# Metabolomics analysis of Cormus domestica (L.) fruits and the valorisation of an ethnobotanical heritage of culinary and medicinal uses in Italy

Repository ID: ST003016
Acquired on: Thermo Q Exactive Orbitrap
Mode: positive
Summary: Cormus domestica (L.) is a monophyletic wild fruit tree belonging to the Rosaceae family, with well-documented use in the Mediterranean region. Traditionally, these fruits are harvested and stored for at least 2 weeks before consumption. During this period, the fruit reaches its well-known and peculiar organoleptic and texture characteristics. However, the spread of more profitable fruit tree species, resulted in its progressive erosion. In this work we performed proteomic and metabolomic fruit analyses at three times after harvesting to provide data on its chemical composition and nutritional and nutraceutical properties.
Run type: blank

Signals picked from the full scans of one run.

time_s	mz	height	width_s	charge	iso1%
619	512.416	2.9e6	4	1	29
619	561.397	2.8e6	5	1	31
621	116.986	6.4e7	4	-	-
621	149.012	7.2e7	4	-	-
622	313.177	3.3e6	2	1	20
622	333.240	1.4e7	7	1	20
623	367.282	9.7e6	4	1	22
623	253.214	4.8e6	2	1	16
625	116.986	6.3e7	3	-	-
625	297.240	1.5e7	2	1	18
625	335.256	1.7e7	3	1	21
626	341.266	8.2e6	2	1	18
626	385.292	4.5e6	3	1	20
626	116.986	6.6e7	4	-	-
627	149.012	7.7e7	4	-	-
627	357.203	3.9e6	3	1	23
627	337.235	1.6e7	2	1	20
627	315.253	3.3e6	2	-	-
629	311.256	1.1e7	4	1	18
630	116.986	6.7e7	2	-	-
630	172.979	2.9e7	237	-	-
630	355.282	2.6e7	3	1	20
630	399.308	2.7e7	3	1	23
630	575.413	4.9e6	5	1	31
630	619.439	3.2e6	5	1	35
631	443.334	2.1e7	4	1	26
631	487.360	1.2e7	5	1	30
631	531.387	7.0e6	5	1	31
631	482.405	4.5e6	4	1	29
631	526.431	4.5e6	5	1	28
631	438.379	4.3e6	3	1	25
631	394.353	4.2e6	3	1	24
631	570.457	2.7e6	5	1	31
632	116.986	6.6e7	2	-	-
633	337.271	1.0e7	2	1	20
633	149.012	7.8e7	5	-	-
634	116.986	6.4e7	4	-	-
637	87.080	2.9e7	2	-	-
637	116.986	6.6e7	3	-	-
639	278.245	7.4e6	2	1	17
639	256.263	5.3e6	2	1	17
640	335.256	1.1e7	3	1	20
641	149.012	7.7e7	8	-	-
641	325.271	5.6e6	4	1	22
642	545.402	3.6e6	6	1	35
642	589.428	2.7e6	5	1	32
642	369.297	1.4e7	3	1	20
642	413.324	1.2e7	3	1	24
642	457.350	1.0e7	5	1	27
642	501.376	6.2e6	5	1	26
643	116.986	6.6e7	3	-	-
644	87.080	3.7e7	8	-	-
644	304.261	1.0e7	2	1	19
644	249.185	6.0e6	2	1	15
644	282.279	5.9e6	3	1	20
644	356.279	9.1e6	2	1	23
644	361.235	6.8e6	2	1	23
645	149.012	8.3e7	6	-	-
646	353.266	1.7e7	2	1	21
647	116.986	6.5e7	1	-	-
648	87.080	3.6e7	4	-	-
648	149.012	7.5e7	2	-	-
648	361.235	5.5e6	2	1	24
648	249.185	7.0e6	2	1	17
650	87.080	3.9e7	4	-	-
650	379.282	2.3e7	2	1	22
651	408.308	4.5e6	2	1	21
652	149.012	8.2e7	5	-	-
652	87.080	3.9e7	2	-	-
654	90.977	1.8e7	52	-	-
655	116.986	6.8e7	4	-	-
655	87.080	3.9e7	3	-	-
656	494.566	1.9e7	2	1	37
656	149.012	8.1e7	3	-	-
658	413.302	1.0e7	4	1	29
658	647.569	1.3e7	2	1	42
658	149.012	8.4e7	2	-	-
659	87.080	4.4e7	1	-	-
660	149.012	7.8e7	1	-	-
660	306.277	2.7e6	2	1	19
661	87.080	4.2e7	2	-	-
661	149.012	7.9e7	4	-	-
661	90.977	2.0e7	7	-	-
662	429.240	1.2e7	2	1	30
662	413.266	4.9e8	2	1	25
662	803.543	5.5e7	2	1	50
662	522.597	4.7e7	2	1	41
662	450.358	3.1e7	2	1	30
662	436.342	2.1e7	2	1	29
662	481.253	1.2e7	2	1	27
662	163.039	9.7e6	2	1	12
662	464.373	8.3e6	2	1	34
662	475.236	6.2e6	2	1	28
662	279.159	5.7e6	3	1	21
662	391.285	1.7e8	2	1	26
662	149.023	2.5e7	2	1	9
662	181.049	7.5e6	2	1	11
663	783.574	5.2e7	2	1	48
663	388.342	1.7e7	2	1	24
663	432.368	5.0e6	2	1	21
663	259.190	4.1e6	2	1	15
663	400.342	3.1e6	2	1	26
663	393.298	4.6e8	2	1	24
663	371.316	1.3e8	2	1	23
663	763.606	4.1e7	2	1	49
663	416.373	1.6e7	2	1	27
663	461.285	9.5e6	2	1	26
663	409.271	8.9e6	3	1	22
663	455.268	7.8e6	2	1	22
663	430.389	4.4e6	2	1	30
664	87.080	4.9e7	4	-	-
665	381.297	1.2e7	2	1	21
666	90.977	2.1e7	7	-	-
667	471.271	3.0e7	2	1	29
667	449.289	6.1e6	2	1	32
669	550.628	3.0e7	2	1	41
669	149.012	9.2e7	7	-	-
670	87.080	5.0e7	5	-	-
671	116.986	7.5e7	7	-	-
672	324.326	4.5e6	2	1	22
672	346.308	3.3e6	2	1	25
675	87.080	5.1e7	2	-	-
675	116.986	7.8e7	4	-	-
675	149.012	9.0e7	5	-	-
676	87.080	4.7e7	2	-	-
676	419.315	1.0e7	4	1	23
676	116.986	7.4e7	1	-	-
677	90.977	2.4e7	9	-	-
677	441.297	3.2e7	8	1	29
678	90.977	2.3e7	1	-	-
679	360.324	1.8e7	2	1	23
679	338.342	7.4e6	3	1	24
680	116.986	7.8e7	5	-	-
680	87.080	5.2e7	2	-	-
681	149.012	9.4e7	6	-	-
681	455.313	3.6e6	6	1	29
682	205.068	2.9e6	213	-	-
683	116.986	7.9e7	2	-	-
683	87.080	5.4e7	4	-	-
684	116.986	7.8e7	2	-	-
685	149.012	9.4e7	4	-	-
686	116.986	7.8e7	2	-	-
686	133.034	4.0e7	104	-	-
688	149.012	9.6e7	2	-	-
688	133.034	4.2e7	2	-	-
690	449.360	5.8e7	2	1	29
690	427.378	7.0e6	2	1	29
690	465.334	2.7e6	2	1	30
691	149.012	9.8e7	4	-	-
692	116.986	8.4e7	3	-	-
692	87.080	5.7e7	8	-	-
693	469.329	3.9e6	2	1	29
693	447.344	3.5e6	5	1	28
694	133.034	4.5e7	5	-	-
694	90.977	2.5e7	2	-	-
694	149.012	9.9e7	3	-	-
694	449.360	3.4e7	2	1	28
694	90.977	2.6e7	2	-	-
694	394.346	3.3e6	2	1	28
694	427.378	3.3e6	2	1	26
696	87.080	5.7e7	6	-	-
697	149.012	1.0e8	1	-	-
698	133.034	4.7e7	4	-	-
698	116.986	8.7e7	7	-	-
699	133.034	4.8e7	2	-	-
701	116.986	8.8e7	1	-	-
702	87.080	5.3e7	2	-	-
702	149.012	9.8e7	6	-	-
702	116.986	8.4e7	2	-	-
702	133.034	4.9e7	3	-	-
705	116.986	8.7e7	3	-	-
705	610.184	5.7e6	2	1	59
706	87.080	5.5e7	2	-	-
707	133.034	5.3e7	3	-	-
709	133.034	5.4e7	2	-	-
710	116.986	8.7e7	1	-	-
710	90.977	2.9e7	12	-	-
711	116.986	9.3e7	2	-	-
711	87.080	5.7e7	6	-	-
713	133.034	5.6e7	4	-	-
715	87.080	5.3e7	2	-	-
718	87.080	5.5e7	10	-	-
718	116.986	9.0e7	8	-	-
719	133.034	5.9e7	7	-	-
719	149.012	1.1e8	10	-	-
719	90.977	3.0e7	8	-	-
722	569.382	1.7e8	3	1	36
722	547.399	5.9e7	3	1	37
722	637.368	8.2e6	3	1	40
722	606.473	7.4e6	2	1	44
722	585.355	6.1e6	3	1	37
722	592.457	5.6e6	2	1	43
722	620.488	2.8e6	3	1	41
723	149.012	1.0e8	2	-	-
724	497.396	2.9e7	2	1	36
724	685.435	7.9e6	3	1	46
724	513.370	4.3e6	3	1	35
724	663.453	3.5e6	2	1	43
724	492.441	3.1e6	2	1	37
724	722.527	3.1e6	3	1	54
724	116.986	8.8e7	3	-	-
724	133.034	5.8e7	3	-	-
725	116.986	9.0e7	2	-	-
726	133.034	6.0e7	2	-	-
726	149.012	1.1e8	2	-	-
726	90.977	2.9e7	4	-	-
727	116.986	9.4e7	3	-	-
728	149.012	1.1e8	2	-	-
728	133.034	6.3e7	2	-	-
730	116.986	9.5e7	3	-	-
730	87.080	5.3e7	1	-	-
734	87.080	5.0e7	1	-	-
735	90.977	3.1e7	9	-	-
735	116.986	9.5e7	3	-	-
735	133.034	6.6e7	6	-	-
737	133.034	6.7e7	5	-	-
738	116.986	9.4e7	5	-	-
738	90.977	3.2e7	6	-	-
740	204.056	2.7e6	125	-	-
741	173.078	2.6e6	130	-	-
741	149.012	1.1e8	7	-	-
742	116.986	9.5e7	2	-	-
742	133.034	6.9e7	2	-	-
742	87.080	5.2e7	1	-	-
743	116.986	9.7e7	1	-	-
743	133.034	7.2e7	3	-	-
744	90.977	3.2e7	4	-	-
746	149.012	1.2e8	3	-	-
746	133.034	7.1e7	3	-	-
748	87.080	5.0e7	1	-	-
748	149.012	1.1e8	2	-	-
748	116.986	9.6e7	6	-	-
748	133.034	7.3e7	2	-	-
751	90.977	3.1e7	8	-	-
751	116.986	9.6e7	2	-	-
753	133.034	7.3e7	3	-	-
756	116.986	9.9e7	2	-	-
756	133.034	7.7e7	2	-	-
756	157.083	4.8e6	128	-	-
756	177.981	3.4e6	105	-	-
757	90.977	3.3e7	8	1	1
758	133.034	7.8e7	3	-	-
759	87.080	5.3e7	7	-	-
760	116.986	1.0e8	5	-	-
760	133.034	7.6e7	3	-	-
760	102.128	1.8e7	163	-	-
760	130.159	1.2e7	123	1	10
760	430.914	3.5e6	107	-	-
760	226.951	2.7e7	117	-	-
760	362.926	4.1e6	112	-	-
760	88.112	1.3e7	150	-	-
762	553.459	4.9e7	3	1	39
762	569.433	1.1e7	3	1	43
762	548.503	6.7e6	3	1	37
762	576.535	3.7e6	3	1	40
762	281.048	3.2e6	123	-	-
763	356.909	3.1e6	105	-	-
763	294.939	4.2e6	111	-	-
763	424.896	2.7e6	105	-	-
763	149.012	1.2e8	11	-	-
763	133.034	7.8e7	3	-	-
763	90.977	3.4e7	5	-	-
763	158.964	1.4e7	117	1	3
763	74.096	2.5e7	152	-	-
764	116.986	1.0e8	3	-	-
765	116.143	3.8e6	142	1	8
765	203.053	3.8e7	130	-	-
765	116.986	9.6e7	2	-	-
766	133.034	7.7e7	6	-	-
766	201.110	2.7e6	113	-	-
767	87.080	5.6e7	5	-	-
772	116.986	1.0e8	6	-	-
772	133.034	7.9e7	1	-	-
774	116.986	1.1e8	2	-	-
774	133.034	8.4e7	2	-	-
775	90.977	3.1e7	7	-	-
775	185.115	5.3e6	121	-	-
776	116.986	1.1e8	3	-	-
776	133.034	8.6e7	2	-	-
776	185.042	4.5e6	221	-	-
777	199.130	1.1e7	86	1	10
778	116.986	1.4e8	2	-	-
778	133.034	9.0e7	2	-	-
779	220.934	9.4e6	115	-	-
779	288.922	7.9e6	111	-	-
779	312.888	3.9e6	106	-	-
779	244.901	3.1e6	113	-	-
779	116.986	1.7e8	1	-	-
779	171.099	3.8e6	123	-	-
780	84.960	2.9e7	40	-	-
780	161.029	3.6e6	66	-	-
780	105.040	5.0e6	67	1	15
781	184.973	4.7e6	103	-	-
781	152.947	6.2e6	100	-	-
781	119.055	3.0e6	60	1	14
782	151.045	5.0e6	81	-	-
782	137.066	3.0e6	84	-	-
782	116.986	2.8e8	3	-	-
782	133.034	1.0e8	10	1	4
782	165.061	1.9e7	82	-	-
782	134.035	1.4e7	66	1	10
782	101.008	1.3e7	67	1	13
782	246.944	5.1e6	9	-	-
782	119.019	3.8e6	66	-	-
782	172.979	1.3e8	3	-	-
782	87.080	6.1e7	2	-	-
783	142.035	6.6e6	88	-	-
783	131.961	4.5e6	27	-	-
783	265.023	3.6e6	15	-	-
783	167.058	3.0e6	66	-	-
783	84.960	5.2e7	3	-	-
783	121.017	7.6e6	16	-	-
783	162.991	2.9e6	5	-	-
783	149.006	2.8e6	14	-	-
783	163.987	1.0e7	24	-	-
783	130.987	6.0e6	7	-	-
784	172.979	2.0e8	2	-	-
784	125.986	1.7e7	7	-	-
784	102.970	6.3e6	16	-	-
784	306.871	3.0e6	10	-	-
785	149.012	3.4e8	15	-	-
785	181.038	2.3e7	15	-	-
785	158.012	2.0e7	15	-	-
785	167.022	1.1e7	15	1	4
785	162.991	3.2e6	11	-	-
785	134.996	3.5e7	16	-	-
785	103.007	1.9e7	15	1	3
785	70.980	7.6e6	15	-	-
785	88.991	5.9e6	16	-	-
785	121.987	5.8e6	15	-	-
785	151.016	3.2e6	14	-	-
785	184.985	3.0e6	13	-	-
785	116.986	3.5e8	4	1	2
785	84.960	6.3e7	3	-	-
785	129.980	9.1e6	15	-	-
785	134.958	4.4e6	14	-	-
786	140.952	9.8e7	12	-	-
786	175.985	2.3e7	15	-	-
786	270.910	2.1e7	10	-	-
786	272.907	1.1e7	9	1	15
786	177.980	8.7e6	15	-	-
786	143.959	5.3e6	15	-	-
786	238.884	4.6e6	9	-	-
786	120.979	2.0e7	15	1	3
786	302.936	1.1e7	9	1	7
786	160.960	5.0e6	13	-	-
786	192.008	4.2e6	11	-	-
786	205.987	4.1e6	11	-	-
787	181.979	3.3e7	12	-	-
787	150.015	1.2e7	15	-	-
787	151.949	1.2e7	12	1	14
787	328.900	1.1e7	10	1	18
787	168.980	8.9e6	14	-	-
787	131.975	4.0e6	14	-	-
787	142.949	5.5e7	12	-	-
787	183.976	1.9e7	12	1	12
787	153.005	9.2e6	15	-	-
787	205.005	4.2e6	11	-	-
787	178.975	3.6e6	12	-	-
787	172.979	2.8e8	10	1	3
787	176.974	1.1e8	12	-	-
787	166.985	2.3e7	14	-	-
787	149.953	2.1e7	12	-	-
787	177.007	1.4e7	15	-	-
787	326.903	9.7e6	10	1	8
787	200.973	7.2e6	12	-	-
787	304.933	5.9e6	9	1	21
787	332.895	3.9e6	10	1	20
787	202.970	3.8e6	12	1	14
787	149.007	2.9e6	7	-	-
787	199.011	2.6e6	13	-	-
787	98.959	4.2e6	12	-	-
787	294.877	2.9e6	9	-	-
788	155.029	4.9e6	9	-	-
788	116.107	3.9e6	3	-	-
788	159.982	3.7e6	14	-	-
788	643.526	3.5e6	4	1	44
788	100.958	3.1e6	7	-	-
789	296.873	3.3e6	10	1	17
789	149.023	3.2e6	9	-	-
789	132.983	3.1e6	14	-	-
789	144.948	3.5e7	12	-	-
789	143.950	8.0e6	12	-	-
789	130.987	7.2e6	6	-	-
789	127.034	3.8e6	9	-	-
789	286.882	2.6e6	9	-	-
789	96.962	5.5e6	12	-	-
789	141.050	5.2e6	9	-	-
790	125.986	1.4e7	3	-	-
790	429.240	2.7e6	12	-	-
790	177.977	2.7e6	11	-	-
790	204.969	2.6e6	11	-	-
790	167.049	3.7e6	8	-	-
790	162.958	3.5e6	12	-	-
790	135.023	2.6e6	8	-	-
790	130.987	6.5e6	6	-	-
790	149.002	4.9e6	23	-	-
791	181.029	4.5e6	13	-	-
791	153.070	1.6e7	7	1	5
791	139.054	1.0e7	15	-	-
